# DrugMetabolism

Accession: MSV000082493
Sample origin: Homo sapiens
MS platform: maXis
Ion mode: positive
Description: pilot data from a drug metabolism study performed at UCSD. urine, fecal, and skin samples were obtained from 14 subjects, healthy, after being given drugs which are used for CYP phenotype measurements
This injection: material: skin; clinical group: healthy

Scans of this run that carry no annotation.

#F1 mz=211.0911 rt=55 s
- 89.054, 5
- 105.029, 37
- 142.962, 4
- 149.056, 100
- 150.061, 9
- 166.082, 5
- 174.922, 6
- 183.030, 4
- 185.005, 5
- 187.001, 5
- 193.081, 5
- 193.131, 5
- 195.126, 7
- 196.029, 6
- 205.043, 7
- 207.045, 5
- 211.093, 30

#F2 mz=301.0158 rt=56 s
- 137.015, 2
- 151.040, 2
- 174.042, 2
- 181.082, 3
- 185.081, 12
- 186.088, 19
- 186.146, 2
- 187.087, 2
- 202.104, 2
- 204.032, 8
- 206.025, 3
- 221.058, 100
- 222.061, 17
- 223.058, 10
- 224.052, 2
- 237.071, 2
- 286.064, 2
- 301.015, 10

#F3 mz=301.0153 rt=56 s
- 108.065, 1
- 170.072, 1
- 180.038, 2
- 184.074, 1
- 185.080, 9
- 186.087, 19
- 187.090, 4
- 194.052, 1
- 204.032, 4
- 217.084, 2
- 221.057, 100
- 222.059, 14
- 223.054, 27
- 224.057, 3
- 256.080, 2
- 274.034, 1
- 284.968, 1
- 301.016, 22

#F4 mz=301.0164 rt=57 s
- 87.036, 1
- 99.967, 1
- 115.033, 1
- 170.915, 1
- 173.057, 2
- 185.081, 9
- 186.090, 19
- 191.039, 1
- 204.029, 3
- 206.023, 1
- 220.052, 3
- 221.059, 100
- 222.064, 13
- 223.054, 19
- 224.054, 2
- 228.974, 2
- 237.077, 2
- 301.018, 21

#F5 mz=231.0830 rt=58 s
- 105.024, 100
- 110.056, 50
- 146.972, 41
- 149.058, 52
- 155.943, 48
- 161.956, 57
- 173.095, 37
- 185.013, 46
- 187.023, 46
- 196.063, 35
- 199.054, 41
- 207.055, 37
- 209.063, 87
- 214.001, 63
- 221.059, 63

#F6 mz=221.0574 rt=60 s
- 106.051, 6
- 120.991, 7
- 127.075, 5
- 134.983, 6
- 149.012, 4
- 158.042, 6
- 165.052, 5
- 167.071, 4
- 170.935, 5
- 174.074, 6
- 176.028, 6
- 176.104, 16
- 185.080, 5
- 186.092, 7
- 187.088, 5
- 195.008, 5
- 211.043, 5
- 221.057, 100

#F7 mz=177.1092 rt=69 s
- 97.062, 22
- 139.948, 4
- 141.089, 100
- 142.088, 15
- 149.007, 6
- 155.019, 7
- 165.030, 22
- 170.967, 6
- 177.113, 5

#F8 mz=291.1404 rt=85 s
- 139.032, 8
- 149.061, 9
- 159.077, 6
- 182.960, 8
- 192.951, 8
- 195.045, 10
- 211.082, 10
- 215.955, 12
- 217.071, 11
- 219.140, 11
- 223.059, 14
- 227.086, 7
- 247.057, 8
- 267.022, 7
- 269.057, 6
- 283.028, 10
- 289.128, 7
- 291.142, 100

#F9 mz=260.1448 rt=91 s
- 114.924, 16
- 125.093, 29
- 143.104, 100
- 144.108, 21
- 162.078, 30
- 164.975, 18
- 171.081, 70
- 176.003, 15
- 180.090, 96
- 185.132, 18
- 202.983, 21
- 215.144, 17
- 219.012, 18
- 225.018, 15
- 236.980, 14
- 238.010, 19
- 243.027, 27
- 244.147, 30

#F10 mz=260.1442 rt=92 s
- 86.091, 13
- 121.959, 20
- 125.092, 14
- 126.102, 15
- 132.100, 21
- 135.056, 20
- 143.103, 48
- 150.959, 13
- 162.075, 18
- 171.083, 100
- 180.090, 48
- 194.089, 12
- 198.097, 14
- 213.084, 16
- 217.070, 17
- 219.098, 15
- 232.079, 12
- 244.149, 12

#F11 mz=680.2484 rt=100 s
- 261.112, 3
- 277.091, 4
- 333.951, 3
- 337.105, 47
- 338.107, 11
- 339.111, 4
- 365.135, 100
- 365.197, 3
- 365.971, 3
- 366.134, 23
- 367.136, 6
- 380.014, 3
- 438.974, 4
- 470.972, 3
- 473.038, 3
- 477.017, 3
- 622.014, 3
- 632.249, 4

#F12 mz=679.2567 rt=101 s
- 107.078, 3
- 127.021, 3
- 229.070, 3
- 262.883, 3
- 337.040, 4
- 337.107, 52
- 338.107, 21
- 364.043, 4
- 365.137, 100
- 366.137, 21
- 367.147, 4
- 389.160, 3
- 416.984, 3
- 486.846, 3
- 504.983, 2
- 574.578, 3
- 622.028, 3
- 665.932, 3

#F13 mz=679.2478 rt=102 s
- 210.888, 4
- 243.103, 5
- 308.926, 3
- 337.106, 58
- 338.102, 14
- 365.136, 100
- 366.143, 34
- 366.287, 5
- 422.059, 3
- 445.011, 3
- 448.416, 5
- 525.014, 4
- 541.810, 3
- 587.182, 3
- 587.993, 3
- 604.907, 4
- 620.380, 4
- 622.046, 4

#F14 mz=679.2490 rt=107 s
- 243.148, 3
- 270.014, 3
- 337.101, 63
- 338.106, 12
- 339.110, 2
- 360.061, 4
- 365.135, 100
- 366.141, 27
- 367.131, 3
- 368.141, 6
- 370.004, 3
- 396.832, 4
- 402.478, 4
- 420.760, 3
- 460.832, 3
- 466.847, 3
- 521.548, 2
- 622.045, 3

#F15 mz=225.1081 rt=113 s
- 136.935, 8
- 137.055, 5
- 149.129, 5
- 153.098, 7
- 162.143, 8
- 165.053, 6
- 169.083, 5
- 172.947, 5
- 182.120, 9
- 184.968, 9
- 189.040, 8
- 200.988, 6
- 203.056, 7
- 204.967, 6
- 209.149, 5
- 213.985, 8
- 221.031, 8
- 225.110, 100

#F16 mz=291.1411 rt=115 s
- 95.044, 4
- 99.114, 5
- 126.051, 21
- 135.040, 3
- 147.041, 7
- 164.982, 4
- 165.054, 14
- 166.062, 6
- 181.051, 4
- 205.048, 4
- 227.055, 4
- 244.051, 6
- 247.053, 5
- 254.071, 4
- 254.140, 6
- 256.157, 5
- 262.056, 6
- 291.140, 100

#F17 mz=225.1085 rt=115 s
- 105.033, 10
- 130.997, 5
- 139.073, 7
- 158.995, 9
- 161.949, 6
- 167.106, 6
- 169.121, 11
- 175.023, 8
- 177.952, 7
- 181.045, 11
- 184.926, 6
- 186.057, 9
- 192.153, 9
- 195.963, 7
- 207.110, 5
- 214.081, 8
- 216.061, 7
- 225.110, 100

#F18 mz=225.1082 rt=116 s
- 109.097, 6
- 131.083, 6
- 139.085, 7
- 139.109, 6
- 147.117, 11
- 148.049, 10
- 153.034, 6
- 161.113, 6
- 163.114, 7
- 172.938, 6
- 173.045, 5
- 180.996, 5
- 190.958, 5
- 192.994, 5
- 209.079, 7
- 209.152, 5
- 210.044, 8
- 225.110, 100

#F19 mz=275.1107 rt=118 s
- 83.055, 3
- 124.072, 2
- 153.051, 4
- 155.064, 3
- 156.092, 4
- 167.065, 2
- 200.065, 3
- 217.100, 3
- 239.069, 3
- 239.090, 3
- 246.121, 11
- 256.115, 3
- 257.102, 4
- 258.155, 3
- 259.103, 4
- 262.153, 4
- 268.931, 3
- 275.109, 100

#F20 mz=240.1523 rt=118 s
- 89.055, 100
- 90.067, 10
- 105.032, 6
- 113.965, 8
- 123.038, 8
- 133.083, 63
- 135.091, 7
- 149.088, 9
- 163.073, 45
- 164.078, 10
- 177.090, 6
- 177.116, 14
- 179.066, 10
- 188.916, 6
- 195.119, 14
- 218.011, 10
- 221.075, 6
- 223.077, 8

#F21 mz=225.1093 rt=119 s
- 99.040, 5
- 105.034, 14
- 126.952, 7
- 133.093, 4
- 137.088, 4
- 177.041, 4
- 178.089, 4
- 181.121, 4
- 191.103, 5
- 196.059, 4
- 200.959, 5
- 201.151, 8
- 201.969, 4
- 207.089, 12
- 207.109, 12
- 218.908, 4
- 221.977, 9
- 225.109, 100

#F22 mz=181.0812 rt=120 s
- 84.953, 5
- 99.039, 4
- 131.971, 4
- 133.023, 5
- 137.046, 5
- 153.089, 4
- 153.199, 4
- 159.965, 10
- 162.898, 4
- 165.054, 5
- 165.086, 3
- 166.056, 4
- 168.997, 6
- 177.976, 8
- 179.039, 3
- 181.081, 100

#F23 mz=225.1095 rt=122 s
- 111.077, 6
- 121.100, 4
- 123.074, 4
- 133.050, 7
- 135.047, 4
- 145.039, 3
- 151.108, 4
- 160.977, 6
- 172.944, 5
- 189.023, 4
- 190.946, 5
- 201.932, 5
- 202.960, 4
- 207.057, 3
- 208.091, 4
- 209.087, 4
- 221.049, 5
- 225.109, 100

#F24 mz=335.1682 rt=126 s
- 149.059, 1
- 335.168, 100

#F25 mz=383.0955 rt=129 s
- 157.082, 6
- 180.006, 8
- 183.093, 6
- 219.112, 6
- 223.095, 21
- 249.125, 5
- 257.221, 6
- 262.067, 6
- 280.079, 7
- 282.062, 8
- 301.121, 5
- 313.093, 6
- 345.092, 7
- 358.996, 9
- 381.042, 4
- 381.154, 10
- 381.192, 6
- 383.101, 100

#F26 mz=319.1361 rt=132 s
- 140.026, 5
- 149.059, 7
- 150.059, 5
- 161.062, 10
- 165.054, 4
- 181.046, 6
- 200.119, 4
- 203.020, 4
- 204.049, 5
- 220.096, 4
- 233.056, 4
- 234.050, 4
- 236.087, 4
- 245.845, 5
- 273.057, 4
- 301.217, 5
- 307.160, 4
- 319.137, 100

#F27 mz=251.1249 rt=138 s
- 82.024, 3
- 99.077, 4
- 119.047, 3
- 133.029, 4
- 191.155, 3
- 204.017, 4
- 204.041, 3
- 222.062, 3
- 229.074, 4
- 233.080, 2
- 233.121, 4
- 238.041, 4
- 238.077, 4
- 240.076, 4
- 251.125, 100

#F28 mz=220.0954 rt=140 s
- 83.016, 2
- 95.081, 2
- 106.028, 2
- 126.065, 2
- 139.047, 4
- 154.055, 4
- 159.065, 3
- 174.988, 2
- 175.039, 2
- 176.072, 2
- 179.074, 2
- 189.076, 2
- 198.079, 9
- 200.049, 2
- 200.244, 3
- 206.051, 3
- 213.037, 2
- 220.096, 100

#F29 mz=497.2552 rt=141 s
- 112.054, 3
- 184.073, 3
- 187.104, 3
- 198.125, 3
- 231.092, 4
- 241.140, 7
- 247.062, 3
- 251.124, 5
- 262.065, 3
- 271.106, 4
- 282.141, 3
- 283.149, 5
- 291.114, 4
- 329.096, 4
- 337.105, 11
- 349.148, 6
- 417.102, 3
- 497.257, 100

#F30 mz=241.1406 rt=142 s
- 97.072, 3
- 123.079, 4
- 126.052, 28
- 137.019, 3
- 141.954, 3
- 162.990, 3
- 165.091, 3
- 178.120, 3
- 179.029, 3
- 179.114, 3
- 180.079, 3
- 183.099, 3
- 195.052, 5
- 197.068, 4
- 212.086, 3
- 223.133, 6
- 228.069, 3
- 241.140, 100

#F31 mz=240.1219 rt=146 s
- 105.030, 12
- 109.113, 4
- 126.053, 11
- 128.950, 5
- 135.993, 5
- 162.031, 6
- 163.073, 15
- 165.083, 4
- 169.014, 4
- 176.058, 5
- 181.082, 6
- 197.038, 5
- 203.069, 5
- 207.052, 4
- 207.141, 4
- 222.105, 4
- 230.032, 4
- 240.121, 100

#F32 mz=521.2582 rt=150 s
- 177.058, 5
- 181.047, 9
- 225.146, 3
- 249.114, 3
- 256.090, 2
- 267.084, 3
- 267.160, 2
- 279.131, 3
- 281.133, 9
- 283.148, 6
- 285.152, 4
- 291.124, 3
- 306.109, 4
- 337.105, 8
- 368.073, 2
- 519.142, 4
- 519.241, 3
- 521.257, 100

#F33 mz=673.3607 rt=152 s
- 131.083, 2
- 195.100, 2
- 249.112, 3
- 307.120, 2
- 313.071, 3
- 317.137, 2
- 319.026, 2
- 361.112, 2
- 365.137, 2
- 367.226, 2
- 369.186, 2
- 371.205, 2
- 498.709, 2
- 515.193, 4
- 520.735, 3
- 671.200, 2
- 671.237, 2
- 673.360, 100

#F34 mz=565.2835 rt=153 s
- 213.046, 3
- 249.071, 3
- 249.105, 3
- 253.139, 5
- 267.157, 7
- 268.161, 4
- 271.132, 3
- 321.130, 5
- 322.134, 3
- 323.110, 4
- 323.140, 13
- 337.107, 28
- 338.117, 5
- 365.170, 3
- 375.148, 3
- 503.320, 6
- 563.139, 14
- 565.282, 100

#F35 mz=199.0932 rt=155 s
- 85.023, 4
- 91.051, 6
- 97.097, 7
- 104.983, 6
- 112.033, 5
- 141.050, 5
- 143.062, 6
- 146.960, 4
- 148.995, 7
- 152.074, 5
- 163.106, 9
- 173.081, 5
- 175.064, 4
- 179.100, 5
- 181.078, 10
- 181.122, 7
- 183.103, 10
- 199.093, 100

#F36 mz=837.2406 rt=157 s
- 130.014, 1
- 156.010, 13
- 157.010, 1
- 181.050, 1
- 249.111, 6
- 251.127, 2
- 267.123, 3
- 285.021, 100
- 286.024, 11
- 287.018, 34
- 288.022, 4
- 354.192, 1

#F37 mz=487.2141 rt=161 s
- 177.108, 7
- 181.048, 6
- 183.103, 7
- 211.138, 4
- 233.081, 4
- 251.127, 7
- 260.108, 4
- 261.078, 5
- 269.120, 4
- 272.107, 7
- 293.138, 5
- 307.058, 4
- 326.652, 4
- 336.124, 4
- 443.196, 5
- 484.256, 5
- 485.277, 24
- 487.215, 100

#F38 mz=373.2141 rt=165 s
- 89.055, 74
- 133.083, 79
- 144.075, 32
- 149.055, 18
- 166.088, 100
- 167.067, 23
- 177.111, 60
- 188.099, 23
- 210.114, 31
- 214.133, 13
- 221.078, 17
- 242.049, 14
- 261.133, 18
- 267.162, 14
- 283.120, 16
- 307.676, 16
- 325.109, 16
- 373.218, 22

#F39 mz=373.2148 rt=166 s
- 89.054, 5
- 95.084, 4
- 109.096, 10
- 119.084, 5
- 121.099, 3
- 123.078, 4
- 123.114, 3
- 133.096, 8
- 135.115, 27
- 145.048, 4
- 151.145, 5
- 166.091, 4
- 175.145, 13
- 191.144, 3
- 193.158, 27
- 194.160, 8
- 211.168, 100
- 212.171, 14

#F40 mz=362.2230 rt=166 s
- 102.066, 74
- 119.042, 17
- 124.083, 26
- 133.082, 100
- 135.076, 18
- 137.058, 42
- 149.056, 30
- 159.067, 17
- 163.075, 89
- 165.089, 19
- 167.081, 21
- 168.102, 16
- 179.069, 16
- 199.127, 16
- 215.055, 16
- 219.171, 22
- 281.060, 16
- 360.361, 16

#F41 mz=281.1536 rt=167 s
- 99.038, 13
- 107.046, 76
- 121.059, 19
- 133.061, 100
- 134.064, 25
- 145.040, 5
- 147.078, 59
- 148.082, 11
- 153.058, 8
- 161.095, 35
- 162.097, 7
- 177.006, 6
- 183.102, 13
- 187.109, 64
- 188.114, 19
- 261.039, 10
- 268.087, 16
- 279.048, 5

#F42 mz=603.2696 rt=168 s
- 151.036, 3
- 227.057, 6
- 245.068, 11
- 247.057, 2
- 263.079, 18
- 264.083, 2
- 281.085, 1
- 291.115, 3
- 307.145, 2
- 337.100, 2
- 365.142, 4
- 413.124, 1
- 415.165, 100
- 416.111, 2
- 416.171, 21
- 417.167, 3
- 433.177, 5
- 600.296, 2

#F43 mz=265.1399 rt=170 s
- 137.095, 3
- 139.108, 2
- 149.096, 2
- 152.070, 2
- 160.987, 3
- 169.091, 3
- 189.122, 2
- 209.117, 19
- 219.063, 3
- 228.083, 2
- 229.140, 5
- 231.136, 3
- 237.057, 2
- 247.090, 2
- 249.147, 11
- 250.105, 2
- 263.124, 5
- 265.140, 100

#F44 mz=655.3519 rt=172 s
- 89.055, 2
- 133.082, 7
- 233.074, 3
- 283.173, 3
- 305.173, 2
- 325.167, 2
- 327.192, 4
- 337.106, 30
- 338.106, 32
- 339.108, 5
- 525.283, 3
- 644.357, 16
- 644.864, 8
- 645.365, 3
- 652.343, 26
- 652.845, 18
- 653.334, 9
- 655.349, 100

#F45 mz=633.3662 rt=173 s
- 87.038, 24
- 89.057, 25
- 133.083, 100
- 177.109, 41
- 287.151, 30
- 317.135, 23
- 319.152, 35
- 320.123, 26
- 321.132, 39
- 323.142, 26
- 323.177, 25
- 337.107, 46
- 351.178, 33
- 437.231, 27
- 630.331, 53
- 630.832, 51
- 631.225, 26
- 631.324, 47

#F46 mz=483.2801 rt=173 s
- 89.055, 88
- 124.078, 14
- 133.082, 100
- 144.073, 81
- 166.089, 86
- 177.109, 52
- 181.055, 10
- 188.103, 54
- 210.116, 42
- 232.127, 42
- 355.174, 10
- 372.170, 11
- 391.192, 14
- 435.202, 11
- 445.220, 10
- 481.207, 16
- 481.248, 27
- 481.276, 35

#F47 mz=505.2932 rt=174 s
- 89.056, 54
- 131.066, 11
- 133.083, 100
- 144.075, 68
- 166.087, 46
- 175.096, 13
- 177.109, 65
- 181.047, 15
- 188.103, 83
- 199.123, 12
- 210.114, 36
- 211.168, 21
- 221.132, 20
- 232.132, 19
- 254.138, 11
- 494.302, 9
- 502.760, 12
- 505.288, 17

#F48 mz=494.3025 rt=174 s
- 87.038, 17
- 89.055, 100
- 102.064, 25
- 124.078, 15
- 131.063, 12
- 133.083, 96
- 151.035, 38
- 155.098, 24
- 164.104, 14
- 168.106, 17
- 175.095, 13
- 177.111, 53
- 199.127, 16
- 233.077, 19
- 283.151, 21
- 309.183, 16
- 491.263, 18
- 491.762, 17

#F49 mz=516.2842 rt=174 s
- 89.056, 3
- 133.083, 6
- 144.074, 4
- 151.041, 2
- 188.099, 2
- 211.163, 3
- 227.110, 2
- 233.074, 3
- 307.154, 4
- 309.163, 2
- 364.172, 2
- 497.237, 2
- 505.293, 2
- 505.791, 3
- 513.276, 8
- 513.778, 4
- 514.271, 3
- 516.282, 100

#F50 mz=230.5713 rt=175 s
- 105.029, 100
- 106.034, 4
- 137.012, 4
- 149.056, 17
- 150.059, 17
- 155.105, 3
- 160.990, 15
- 163.026, 19
- 178.999, 17
- 180.005, 4
- 181.039, 16
- 197.011, 47
- 207.054, 11
- 209.056, 4
- 215.020, 57
- 216.030, 4
- 217.056, 3
- 225.062, 13

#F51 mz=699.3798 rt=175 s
- 97.065, 6
- 133.084, 5
- 149.097, 5
- 153.052, 5
- 193.119, 5
- 228.123, 5
- 301.094, 6
- 327.202, 6
- 367.211, 8
- 391.145, 5
- 490.171, 7
- 493.174, 15
- 494.176, 5
- 591.193, 6
- 688.381, 6
- 696.361, 12
- 696.879, 9
- 699.378, 100

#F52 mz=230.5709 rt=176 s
- 105.030, 100
- 106.032, 7
- 107.032, 3
- 145.014, 11
- 149.057, 21
- 150.060, 15
- 160.988, 7
- 161.991, 3
- 163.025, 24
- 179.001, 19
- 181.039, 14
- 197.011, 39
- 198.028, 2
- 207.056, 9
- 215.021, 47
- 216.028, 5
- 217.022, 3
- 225.062, 18

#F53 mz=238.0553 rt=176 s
- 105.030, 100
- 106.038, 13
- 133.099, 27
- 149.056, 84
- 150.054, 8
- 163.069, 25
- 176.109, 9
- 183.968, 9
- 194.970, 8
- 200.975, 9
- 206.087, 8
- 207.069, 11
- 211.997, 11
- 212.969, 14
- 213.993, 11
- 221.118, 8
- 223.080, 11
- 236.080, 8

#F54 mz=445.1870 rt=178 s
- 123.042, 9
- 151.037, 4
- 233.078, 100
- 234.081, 7
- 235.083, 4
- 237.110, 3
- 247.134, 7
- 261.109, 4
- 263.127, 5
- 275.126, 12
- 293.139, 33
- 294.134, 5
- 303.082, 15
- 305.140, 4
- 391.243, 3
- 409.210, 3
- 443.233, 4
- 445.184, 5

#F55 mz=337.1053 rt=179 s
- 153.088, 1
- 161.092, 2
- 167.105, 1
- 173.076, 1
- 173.127, 1
- 181.047, 3
- 182.048, 1
- 185.090, 1
- 196.071, 1
- 223.032, 2
- 232.120, 1
- 238.101, 1
- 239.179, 1
- 245.089, 1
- 245.139, 1
- 317.176, 1
- 335.182, 30
- 337.105, 100

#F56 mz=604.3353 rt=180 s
- 89.053, 8
- 124.088, 4
- 133.085, 21
- 144.073, 4
- 177.109, 13
- 199.123, 5
- 210.117, 5
- 221.134, 8
- 243.152, 4
- 337.114, 5
- 351.179, 5
- 351.211, 5
- 365.139, 4
- 601.247, 5
- 601.323, 6
- 601.858, 5
- 602.319, 5
- 604.336, 100

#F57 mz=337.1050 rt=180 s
- 139.068, 1
- 161.136, 1
- 167.098, 1
- 178.061, 1
- 196.056, 1
- 205.120, 1
- 233.080, 1
- 237.104, 1
- 242.120, 1
- 245.118, 1
- 277.108, 1
- 289.756, 1
- 301.178, 1
- 317.172, 1
- 320.231, 1
- 335.096, 1
- 335.182, 26
- 337.104, 100

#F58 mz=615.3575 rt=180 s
- 89.056, 59
- 133.082, 79
- 166.089, 97
- 177.111, 73
- 209.077, 45
- 241.136, 34
- 276.153, 33
- 277.106, 53
- 283.172, 43
- 303.119, 32
- 305.136, 49
- 335.189, 39
- 417.149, 32
- 441.266, 34
- 612.335, 61
- 613.217, 34
- 613.357, 100
- 615.365, 33

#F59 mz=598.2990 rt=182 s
- 184.072, 100
- 185.062, 7
- 185.080, 5
- 187.108, 7
- 280.148, 6
- 281.146, 7
- 283.165, 10
- 295.103, 9
- 307.169, 24
- 308.180, 8
- 337.107, 20
- 338.111, 6
- 349.178, 10
- 350.190, 7
- 361.180, 9
- 595.349, 10
- 596.349, 7
- 598.298, 80

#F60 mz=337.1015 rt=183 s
- 91.052, 1
- 149.060, 1
- 153.011, 1
- 175.145, 1
- 176.055, 1
- 183.101, 1
- 198.122, 1
- 200.984, 1
- 213.092, 1
- 220.144, 1
- 234.986, 1
- 259.053, 1
- 279.114, 1
- 319.187, 1
- 321.128, 1
- 334.915, 1
- 335.182, 7
- 337.105, 100
